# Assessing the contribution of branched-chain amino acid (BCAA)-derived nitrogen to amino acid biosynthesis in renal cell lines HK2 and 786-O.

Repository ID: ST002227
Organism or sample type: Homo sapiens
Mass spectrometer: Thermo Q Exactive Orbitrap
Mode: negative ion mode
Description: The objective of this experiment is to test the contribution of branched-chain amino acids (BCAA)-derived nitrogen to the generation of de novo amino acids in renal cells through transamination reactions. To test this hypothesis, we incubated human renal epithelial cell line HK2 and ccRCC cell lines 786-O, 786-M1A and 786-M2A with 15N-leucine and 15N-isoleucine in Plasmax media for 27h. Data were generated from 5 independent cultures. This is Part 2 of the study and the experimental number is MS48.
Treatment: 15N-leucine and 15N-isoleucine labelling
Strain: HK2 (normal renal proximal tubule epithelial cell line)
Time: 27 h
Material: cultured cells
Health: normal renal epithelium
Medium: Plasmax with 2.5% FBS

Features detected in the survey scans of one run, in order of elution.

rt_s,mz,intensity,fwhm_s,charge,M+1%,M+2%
1040,196.935,2.7e5,10,-,-,-
1040,180.957,2.2e5,9,-,-,-
1040,352.893,1.1e5,6,-,-,-
1042,264.907,4.8e5,16,-,-,-
1042,330.879,3.4e5,10,-,-,-
1042,246.929,3.1e5,9,-,-,-
1042,266.928,2.1e5,20,-,-,-
1042,306.896,1.9e5,11,-,-,-
1042,134.973,1.8e5,27,-,-,-
1042,288.886,1.4e5,11,-,-,-
1042,306.921,1.3e5,10,-,-,-
1042,114.936,1.2e5,8,-,-,-
1043,224.915,5.7e5,15,-,-,-
1043,180.925,2.3e5,13,-,-,-
1043,372.892,2.2e5,16,-,-,-
1043,188.912,1.5e5,9,-,-,-
1044,228.957,6.2e5,23,-,-,-
1044,370.871,3.8e5,19,-,-,-
1044,500.814,3.2e5,9,-,-,-
1044,286.889,2.3e5,13,-,-,-
1044,124.983,2.2e5,27,-,-,-
1044,258.908,2.1e5,8,-,-,-
1044,340.908,2.0e5,14,-,-,-
1044,257.922,8.6e4,6,-,-,-
1045,364.872,8.7e5,15,-,-,-
1047,291.894,7.1e5,19,-,-,-
1047,450.840,7.0e5,14,-,-,-
1047,344.876,6.5e5,19,-,-,-
1047,273.924,5.9e5,23,-,-,-
1047,495.839,5.1e5,15,-,-,-
1047,100.982,4.4e5,19,-,-,-
1047,436.843,4.0e5,10,-,-,-
1047,124.971,3.8e5,10,-,-,-
1047,523.818,3.6e5,8,-,-,-
1047,180.960,3.5e5,10,-,-,-
1047,334.922,3.2e5,6,-,-,-
1047,227.947,2.6e5,15,-,-,-
1047,576.799,2.5e5,10,-,-,-
1048,657.288,4.6e5,8,-,-,-
1048,228.915,4.5e5,10,-,-,-
1048,162.950,4.1e5,14,-,-,-
1048,199.955,3.4e5,8,-,-,-
1048,187.955,3.1e5,23,-,-,-
1048,122.962,3.0e5,23,-,-,-
1048,180.970,2.8e5,16,-,-,-
1048,244.962,2.7e5,15,-,-,-
1048,470.836,1.6e5,13,-,-,-
1048,142.982,1.3e5,29,-,-,-
1048,304.900,9.5e4,11,-,-,-
1049,686.274,8.3e5,11,2,68,-
1049,417.855,7.9e5,9,-,-,-
1049,462.867,7.9e5,13,-,-,-
1049,674.795,6.3e5,5,-,-,-
1049,522.861,5.6e5,13,-,-,-
1049,556.804,5.3e5,8,-,-,-
1049,454.350,5.2e5,6,2,57,-
1049,663.803,4.9e5,9,-,-,-
1049,100.219,3.4e5,11,-,-,-
1049,420.863,3.3e5,11,-,-,-
1049,381.879,3.3e5,14,-,-,-
1049,376.886,3.2e5,8,-,-,-
1049,710.267,3.2e5,5,-,-,-
1049,323.904,3.1e5,9,-,-,-
1049,83.726,2.8e5,14,-,-,-
1049,311.929,2.7e5,10,-,-,-
1049,305.919,1.3e5,6,-,-,-
1049,480.851,1.2e5,18,-,-,-
1050,190.943,8.3e5,22,-,-,-
1050,100.001,8.2e5,19,-,-,-
1050,394.850,8.0e5,15,-,-,-
1050,621.812,7.2e5,10,-,-,-
1050,555.823,7.2e5,10,-,-,-
1050,311.890,6.3e5,16,-,-,-
1050,211.952,5.9e5,11,-,-,-
1050,388.886,5.7e5,13,-,-,-
1050,580.310,5.6e5,10,2,57,-
1050,99.006,5.6e5,22,-,-,-
1050,588.833,5.6e5,8,-,-,-
1050,637.291,5.4e5,8,-,-,-
1050,574.818,4.5e5,16,-,-,-
1050,508.848,4.5e5,8,-,-,-
1050,503.823,4.1e5,13,-,-,-
1050,355.900,4.0e5,9,-,-,-
1050,138.998,3.6e5,19,-,-,-
1050,595.815,3.6e5,10,-,-,-
1050,399.883,3.6e5,16,-,-,-
1050,315.400,3.3e5,14,-,-,-
1050,290.931,2.9e5,11,-,-,-
1050,354.924,2.4e5,8,-,-,-
1050,551.323,1.4e5,6,-,-,-
1050,602.306,1.3e5,11,-,-,-
1050,321.913,1.3e5,11,-,-,-
1050,91.996,1.1e5,27,-,-,-
1050,191.949,1.0e5,22,-,-,-
1050,79.864,9.5e4,14,-,-,-
1052,633.292,8.6e5,9,2,48,-
1052,431.867,8.3e5,9,-,-,-
1052,568.830,8.2e5,10,-,-,-
1052,707.768,7.5e5,11,-,-,-
1052,537.831,6.0e5,9,-,-,-
1052,164.977,5.6e5,24,-,-,-
1052,683.438,5.3e5,9,-,-,-
1052,739.257,4.9e5,10,-,-,-
1052,274.925,4.6e5,9,-,-,-
1052,253.926,4.2e5,15,-,-,-
1052,165.972,4.1e5,6,-,-,-
1052,610.822,3.5e5,10,-,-,-
1052,146.979,3.3e5,20,-,-,-
1052,271.937,3.2e5,10,-,-,-
1052,743.256,3.0e5,9,-,-,-
1052,651.780,2.9e5,11,-,-,-
1052,749.758,2.9e5,5,-,-,-
1053,383.888,5.8e5,15,-,-,-
1053,228.940,5.6e5,14,-,-,-
1053,434.842,5.4e5,16,-,-,-
1053,293.919,5.2e5,16,-,-,-
1053,183.983,5.0e5,17,-,-,-
1053,82.973,3.1e5,19,-,-,-
1053,369.384,1.5e5,10,-,-,-
1053,147.962,1.3e5,17,-,-,-
1054,408.882,8.5e5,13,-,-,-
1054,162.939,5.5e5,13,-,-,-
1054,188.931,5.0e5,25,-,-,-
1054,228.896,4.9e5,10,-,-,-
1054,641.279,4.6e5,4,2,79,-
1054,205.965,2.9e5,11,-,-,-
1055,587.794,8.7e5,10,1,24,-
1055,746.742,5.6e5,9,-,-,-
1055,230.947,5.5e5,19,-,-,-
1055,674.266,5.0e5,8,-,-,-
1055,621.283,5.0e5,5,2,88,-
1055,359.891,4.3e5,11,-,-,-
1055,568.301,4.2e5,8,-,-,-
1055,715.752,3.8e5,14,-,-,-
1055,162.982,3.6e5,17,-,-,-
1055,720.764,3.2e5,10,-,-,-
1055,486.853,3.2e5,14,-,-,-
1055,141.981,1.8e5,27,-,-,-
1055,93.001,9.3e4,11,-,-,-
1057,84.009,6.9e5,43,-,-,-
1057,145.978,6.2e5,18,-,-,-
1057,376.370,5.9e5,10,-,-,-
1057,128.980,3.8e5,11,-,-,-
1057,228.964,3.5e5,9,-,-,-
1057,142.995,2.4e5,13,-,-,-
1057,288.886,1.4e5,14,-,-,-
1057,81.015,1.2e5,20,-,-,-
1058,469.822,8.6e5,10,-,-,-
1058,648.765,7.1e5,8,-,-,-
1058,701.746,6.7e5,9,-,-,-
1058,356.374,6.5e5,9,-,-,-
1058,670.759,5.9e5,9,-,-,-
1058,609.789,5.9e5,12,-,-,-
1058,82.974,5.1e5,25,-,-,-
1058,712.750,4.9e5,9,-,-,-
1058,465.833,4.8e5,10,-,-,-
1058,617.776,3.6e5,9,-,-,-
1058,656.752,3.4e5,7,-,-,-
1058,728.724,3.1e5,14,-,-,-
1058,584.804,3.0e5,9,-,-,-
1058,678.746,2.9e5,9,-,-,-
1059,102.989,7.8e5,28,-,-,-
1059,595.782,6.6e5,6,-,-,-
1059,636.755,4.7e5,8,-,-,-
1059,100.996,2.6e5,19,-,-,-
1059,425.841,2.5e5,6,-,-,-
1059,542.800,2.4e5,9,-,-,-
1060,684.735,6.6e5,10,-,-,-
1060,302.889,6.6e5,15,-,-,-
1060,286.915,6.2e5,13,-,-,-
1060,689.737,5.5e5,8,-,-,-
1060,378.864,5.2e5,12,-,-,-
1060,583.774,5.0e5,10,-,-,-
1060,417.342,4.7e5,8,-,-,-
1060,432.872,4.5e5,10,-,-,-
1060,603.768,4.2e5,8,-,-,-
1060,392.880,3.7e5,13,-,-,-
1060,518.795,3.2e5,12,1,49,-
1060,505.825,3.2e5,7,-,-,-
1060,100.975,3.2e5,14,-,-,-
1060,478.841,2.9e5,12,-,-,-
1060,399.862,2.6e5,12,-,-,-
1060,686.732,2.6e5,6,-,-,-
1060,405.847,2.4e5,8,-,-,-
1060,742.720,1.9e5,7,-,-,-
1060,372.859,1.9e5,14,-,-,-
1060,122.953,1.8e5,9,-,-,-
1060,396.857,9.9e4,10,-,-,-
1062,622.761,6.5e5,10,-,-,-
1062,474.805,6.0e5,10,-,-,-
1062,580.768,3.2e5,9,-,-,-
1062,418.856,3.1e5,15,-,-,-
1062,218.926,2.8e5,14,-,-,-
1062,498.843,2.7e5,13,-,-,-
1062,100.995,2.6e5,25,-,-,-
1062,180.951,2.0e5,19,-,-,-
1062,306.921,1.8e5,5,-,-,-
1062,649.764,1.7e5,7,-,-,-
1062,571.798,1.5e5,8,-,-,-
1062,201.945,1.1e5,21,-,-,-
1063,660.716,8.5e5,9,-,-,-
1063,371.846,7.2e5,10,1,37,-
1063,272.900,7.2e5,13,-,-,-
1063,312.893,5.5e5,14,-,-,-
1063,477.809,4.3e5,9,-,-,-
1063,600.778,3.0e5,13,-,-,-
1063,484.829,2.7e5,13,-,-,-
1063,481.807,2.6e5,8,-,-,-
1063,309.871,2.5e5,14,-,-,-
1063,119.001,2.4e5,16,-,-,-
1063,591.760,2.3e5,9,-,-,-
1063,364.361,2.3e5,6,-,-,-
1063,596.741,2.1e5,5,-,-,-
1063,262.915,1.8e5,14,-,-,-
1063,386.845,1.7e5,6,-,-,-
1063,384.357,1.7e5,5,-,-,-
1063,652.730,1.6e5,8,-,-,-
1063,299.881,1.5e5,5,-,-,-
1063,448.845,7.9e4,12,-,-,-
1064,594.745,5.9e5,10,-,-,-
1064,187.933,5.0e5,18,-,-,-
1064,638.734,3.7e5,9,-,-,-
1064,391.842,3.6e5,13,-,-,-
1064,253.905,3.5e5,12,-,-,-
1064,375.843,3.2e5,13,-,-,-
1064,700.708,2.6e5,9,-,-,-
1064,556.750,2.6e5,10,-,-,-
1064,494.814,2.5e5,10,-,-,-
1064,166.936,2.5e5,16,-,-,-
1064,662.715,2.4e5,10,-,-,-
1064,184.946,2.0e5,19,-,-,-
1064,485.797,1.9e5,8,-,-,-
1064,413.835,1.8e5,8,-,-,-
1064,328.866,1.8e5,8,-,-,-
1064,415.835,1.7e5,8,-,-,-
1064,654.708,1.7e5,10,-,-,-
1064,425.330,1.7e5,8,-,-,-
1064,360.851,1.6e5,5,-,-,-
1064,394.837,1.3e5,8,-,-,-
1066,532.771,7.5e5,13,-,-,-
1066,344.861,5.3e5,14,-,-,-
1066,140.939,5.3e5,17,-,-,-
1066,450.786,5.0e5,10,-,-,-
1066,206.928,4.9e5,16,-,-,-
1066,238.897,3.9e5,10,-,-,-
1066,464.762,3.9e5,12,-,-,-
1066,384.815,3.8e5,8,-,-,-
1066,472.831,3.8e5,12,-,-,-
1066,426.808,3.2e5,12,-,-,-
1066,404.825,3.2e5,13,-,-,-
1066,161.957,3.0e5,17,-,-,-
1066,548.744,2.3e5,9,-,-,-
1066,676.690,2.2e5,10,-,-,-
1066,240.889,2.0e5,21,-,-,-
1066,610.719,1.9e5,9,-,-,-
1066,269.879,1.9e5,12,-,-,-
1066,534.768,1.8e5,5,-,-,-
1066,350.892,1.7e5,13,-,-,-
1066,198.962,1.6e5,18,-,-,-
1066,440.801,1.6e5,10,-,-,-
1066,452.817,1.6e5,10,-,-,-
1066,633.750,1.3e5,10,-,-,-
1066,224.921,1.3e5,10,-,-,-
1067,388.851,8.2e5,12,-,-,-
1067,202.939,4.4e5,18,-,-,-
1067,100.989,3.4e5,14,-,-,-
1067,141.973,3.2e5,21,-,-,-
1067,570.726,3.1e5,10,-,-,-
1067,216.915,3.1e5,14,-,-,-
1067,344.852,2.9e5,19,-,-,-
1067,162.967,2.3e5,13,-,-,-
1067,398.790,2.2e5,12,-,-,-
1067,490.779,2.1e5,8,-,-,-
1067,504.755,2.1e5,12,-,-,-
1067,488.806,1.9e5,9,-,-,-
1067,300.871,1.6e5,12,-,-,-
1067,280.881,1.5e5,18,-,-,-
1067,390.849,1.4e5,9,-,-,-
1067,360.835,1.3e5,10,-,-,-
1067,158.949,1.3e5,13,-,-,-
1067,716.682,1.1e5,5,-,-,-
1068,276.853,8.6e5,14,-,-,-
1068,236.860,6.8e5,13,-,-,-
1068,194.907,6.1e5,16,-,-,-
1068,320.842,4.8e5,13,-,-,-
1068,244.930,4.6e5,18,-,-,-
1068,154.915,4.3e5,16,-,-,-
1068,278.880,3.2e5,18,-,-,-
1068,196.935,2.5e5,54,-,-,-
1068,98.024,2.4e5,75,-,-,-
1068,97.983,2.1e5,18,-,-,-
1068,278.851,1.8e5,12,-,-,-
1068,442.780,1.4e5,5,-,-,-
1068,572.724,1.1e5,6,-,-,-
1068,196.905,1.1e5,17,-,-,-
1068,421.821,9.3e4,8,-,-,-
1068,204.882,8.0e4,8,-,-,-
1070,238.888,5.3e5,22,-,-,-
1070,282.887,4.7e5,16,-,-,-
1070,344.822,3.4e5,13,-,-,-
1070,306.866,2.5e5,16,-,-,-
1070,260.905,2.3e5,13,-,-,-
1070,200.903,1.6e5,14,-,-,-
1070,125.899,1.5e5,6,-,-,-
1070,304.860,1.1e5,19,-,-,-
1070,412.831,1.0e5,12,-,-,-
1070,466.760,9.4e4,9,-,-,-
1070,284.885,8.2e4,10,-,-,-
1071,84.009,5.6e5,15,-,-,-
1071,162.947,4.4e5,22,-,-,-
1071,100.964,1.8e5,17,-,-,-
1071,194.868,1.4e5,54,-,-,-
1071,196.866,1.3e5,79,-,-,-
1071,232.924,1.2e5,93,-,-,-
1071,358.798,1.1e5,14,-,-,-
1071,322.870,1.1e5,9,-,-,-
1072,238.858,1.5e5,14,-,-,-
1072,174.917,1.3e5,22,-,-,-
1072,160.946,8.4e4,6,-,-,-
1072,134.973,7.4e4,6,-,-,-
1072,116.955,7.3e4,17,-,-,-
1072,362.826,7.0e4,6,-,-,-
1072,123.980,7.0e4,8,-,-,-
1074,172.916,4.8e5,19,-,-,-
1074,360.826,1.1e5,15,-,-,-
1074,282.902,1.0e5,18,-,-,-
1075,183.965,1.3e5,17,-,-,-
1075,117.954,9.4e4,14,-,-,-
1075,144.954,5.9e4,4,-,-,-
1075,156.913,5.6e4,8,-,-,-
1076,94.993,8.7e5,18,-,-,-
1076,105.936,8.1e5,28,-,-,-
1076,125.900,1.8e5,9,-,-,-
1076,114.936,7.1e4,6,-,-,-
1077,426.796,6.2e4,5,-,-,-
1077,386.845,5.3e4,13,-,-,-
1079,116.928,4.1e5,9,-,-,-
1079,100.996,1.1e5,6,-,-,-
1079,216.930,6.8e4,19,-,-,-
1080,150.962,9.8e4,15,-,-,-
1080,93.018,5.5e4,9,-,-,-
1081,138.019,5.9e5,36,-,-,-
1081,102.056,1.8e5,50,-,-,-
1081,136.961,1.3e5,48,-,-,-
1081,158.950,5.3e4,5,-,-,-
1082,118.951,1.6e5,54,-,-,-
1084,123.902,5.7e5,27,-,-,-
1084,101.980,2.3e5,30,-,-,-
1084,107.050,1.3e5,116,-,-,-
1084,118.918,9.0e4,8,-,-,-
1084,114.936,7.3e4,57,-,-,-
1085,84.009,5.7e5,13,-,-,-
1085,219.186,7.9e4,22,-,-,-
1085,678.744,6.2e4,5,-,-,-
1086,152.035,2.1e5,58,-,-,-
1087,140.965,2.1e5,62,-,-,-
1087,160.849,6.1e4,88,-,-,-
1089,78.959,1.1e5,191,-,-,-
1090,125.900,2.0e5,26,-,-,-
1093,200.932,8.6e4,53,-,-,-
1093,670.755,5.5e4,14,-,-,-
1094,116.928,8.4e5,15,-,-,-
1095,367.881,1.2e5,31,-,-,-
1096,612.795,1.3e5,30,-,-,-
1096,134.985,1.3e5,93,-,-,-
1096,458.827,5.9e4,28,-,-,-
1096,620.782,5.8e4,17,-,-,-
1098,138.019,5.8e5,22,-,-,-
1098,115.003,6.8e4,43,-,-,-
1099,123.902,6.3e5,70,-,-,-
1099,180.957,1.8e5,54,-,-,-
1099,142.050,5.7e4,63,-,-,-
1100,107.934,4.0e5,36,-,-,-
1100,347.885,1.5e5,32,-,-,-
1100,91.040,8.6e4,309,-,-,-
1102,546.823,5.9e4,36,-,-,-
1104,156.951,1.1e5,12,-,-,-
1104,219.185,7.3e4,5,-,-,-
1104,450.840,5.8e4,35,-,-,-
1105,138.019,5.4e5,10,-,-,-
1105,100.989,9.4e4,25,-,-,-
1105,609.785,5.6e4,17,-,-,-
1107,105.936,7.9e5,48,-,-,-
1109,101.980,2.6e5,54,-,-,-
1109,417.855,6.7e4,48,-,-,-
1109,405.845,6.5e4,57,-,-,-
1109,425.841,5.3e4,40,-,-,-
1111,125.899,1.8e5,18,-,-,-
1111,178.975,5.8e4,66,-,-,-
1112,95.980,2.9e5,50,-,-,-
1112,102.056,1.8e5,82,-,-,-
1115,311.890,6.8e4,86,-,-,-
1115,564.790,5.6e4,43,-,-,-
1116,84.009,5.5e5,31,-,-,-
1116,80.011,5.2e5,23,-,-,-
1117,125.900,1.8e5,13,-,-,-
1117,219.185,6.0e4,8,-,-,-
1119,291.894,8.2e4,63,-,-,-
1120,85.029,1.3e5,174,-,-,-
1121,505.987,5.5e4,117,-,-,-
